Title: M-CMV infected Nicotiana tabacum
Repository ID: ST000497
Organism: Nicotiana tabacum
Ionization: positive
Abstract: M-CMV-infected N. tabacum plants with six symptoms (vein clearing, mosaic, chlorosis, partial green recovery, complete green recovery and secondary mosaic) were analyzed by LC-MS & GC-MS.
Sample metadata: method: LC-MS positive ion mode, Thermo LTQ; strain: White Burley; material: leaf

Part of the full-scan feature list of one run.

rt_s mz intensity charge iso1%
32 401.4 2.2e4 - -
32 539.1 2.0e4 - -
32 530.1 1.9e4 - -
32 508.8 1.9e4 - -
32 745.1 1.9e4 - -
32 480.6 1.8e4 - -
32 902.8 1.8e4 - -
32 781.3 1.8e4 - -
32 276.2 1.6e4 - -
32 672.2 1.6e4 - -
32 743.4 1.6e4 - -
32 518.3 1.6e4 - -
32 308.0 1.5e4 - -
32 681.1 1.4e4 - -
32 475.7 1.4e4 - -
32 693.0 1.4e4 - -
32 290.9 1.2e4 - -
32 761.2 1.1e4 - -
32 765.2 1.0e4 - -
32 247.9 5.3e4 - -
32 264.8 4.9e4 - -
32 252.7 4.1e4 - -
32 216.9 4.1e4 - -
32 402.7 4.0e4 1 34
32 263.9 3.5e4 - -
32 460.1 3.1e4 - -
32 516.2 3.0e4 - -
32 514.1 2.9e4 - -
32 503.1 2.7e4 - -
32 775.1 2.4e4 - -
32 418.7 2.3e4 1 38
32 487.9 2.3e4 - -
32 575.4 2.3e4 - -
32 567.2 2.2e4 - -
32 206.1 2.2e4 - -
32 746.0 2.2e4 - -
32 288.9 2.1e4 - -
32 532.1 2.1e4 - -
32 496.1 2.0e4 - -
32 614.9 2.0e4 - -
32 631.2 2.0e4 - -
32 590.0 1.9e4 - -
32 790.9 1.9e4 - -
32 929.9 1.9e4 - -
32 504.2 1.7e4 - -
32 798.7 1.7e4 - -
32 547.1 1.7e4 - -
32 619.0 1.7e4 - -
32 896.5 1.6e4 - -
32 658.4 1.6e4 - -
32 968.0 1.6e4 - -
32 494.2 1.5e4 - -
32 821.8 1.5e4 - -
32 378.3 1.5e4 - -
32 608.9 1.5e4 - -
32 632.1 1.5e4 - -
32 837.9 1.5e4 - -
32 660.2 1.5e4 - -
32 647.0 1.5e4 1 54
32 495.1 1.5e4 - -
32 751.7 1.4e4 - -
32 778.2 1.4e4 - -
32 693.5 1.3e4 - -
32 731.4 1.2e4 - -
32 462.2 1.2e4 - -
32 638.3 1.2e4 - -
32 332.2 1.1e4 - -
32 812.8 1.1e4 - -
32 876.0 1.0e4 - -
32 839.7 1.0e4 - -
33 347.1 4.2e4 - -
33 139.8 3.9e4 - -
33 362.8 3.1e4 - -
33 531.1 3.1e4 - -
33 261.0 3.0e4 - -
33 417.7 2.7e4 - -
33 278.2 2.6e4 - -
33 461.1 2.3e4 - -
33 688.8 2.1e4 - -
33 306.0 1.8e4 - -
33 487.0 1.8e4 - -
33 711.5 1.7e4 - -
33 333.0 1.6e4 - -
33 701.3 1.4e4 1 46
33 700.2 1.3e4 - -
33 365.9 1.3e4 - -
33 816.9 1.3e4 - -
33 707.8 1.2e4 - -
33 580.8 1.0e4 - -
33 178.1 5.9e4 - -
33 529.0 5.6e4 - -
33 177.0 4.9e4 - -
33 348.0 4.8e4 - -
33 400.8 4.2e4 - -
33 732.3 3.6e4 - -
33 160.1 3.2e4 - -
33 361.9 3.2e4 - -
33 769.4 2.5e4 - -
33 364.9 2.5e4 - -
33 266.9 2.2e4 - -
